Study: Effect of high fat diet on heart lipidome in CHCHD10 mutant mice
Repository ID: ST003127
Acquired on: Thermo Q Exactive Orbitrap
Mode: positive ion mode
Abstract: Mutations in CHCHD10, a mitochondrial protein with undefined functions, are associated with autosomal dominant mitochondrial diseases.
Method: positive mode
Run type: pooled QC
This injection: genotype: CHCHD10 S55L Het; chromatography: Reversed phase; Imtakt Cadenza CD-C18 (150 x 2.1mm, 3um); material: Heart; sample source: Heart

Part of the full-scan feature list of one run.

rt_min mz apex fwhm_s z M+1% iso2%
20.29 605.4531 2.0e6 10 - - -
20.29 625.5186 1.1e6 11 1 58 -
20.29 732.6082 4.9e5 8 - - -
20.31 643.5283 5.5e6 10 1 58 12
20.31 549.4867 5.1e6 11 1 42 12
20.31 589.4792 3.3e6 12 1 44 -
20.31 707.5005 1.4e6 18 - - -
20.31 829.6794 9.6e5 7 1 67 -
20.31 1006.8104 7.5e5 8 - - -
20.31 387.2884 6.0e5 11 - - -
20.31 651.5339 6.0e5 13 - - -
20.31 850.6276 5.1e5 18 - - -
20.33 830.6040 7.8e6 8 1 57 17
20.33 795.6349 7.2e6 12 1 42 12
20.33 1171.7528 3.1e6 10 1 79 21
20.33 691.5253 2.5e6 17 1 50 -
20.33 669.5436 2.4e6 11 1 37 -
20.33 736.5858 1.0e6 11 1 58 -
20.33 576.5703 4.5e5 13 - - -
20.35 825.6848 4.7e6 11 1 51 16
20.35 697.3643 3.7e6 11 1 31 -
20.35 757.5929 1.2e6 10 - - -
20.35 808.6622 1.0e6 7 1 66 -
20.35 922.2881 6.7e5 8 1 79 64
20.35 852.5844 6.2e5 12 1 72 -
20.35 632.5271 4.0e5 8 - - -
20.37 820.6562 5.7e5 10 - - -
20.39 748.5799 1.0e6 7 - - -
20.39 829.5851 3.8e5 6 - - -
20.41 798.6353 2.8e6 14 - - -
20.41 627.5336 2.2e6 9 1 38 -
20.41 916.6773 2.1e6 10 1 61 -
20.41 311.2573 2.0e6 15 1 31 -
20.41 854.6610 1.3e6 12 1 73 -
20.41 893.6802 9.4e5 10 - - -
20.41 797.6223 7.2e5 10 - - -
20.41 530.3229 4.7e5 6 - - -
20.41 764.6386 4.5e5 9 - - -
20.41 389.3044 4.1e5 8 - - -
20.41 722.5912 4.1e5 8 - - -
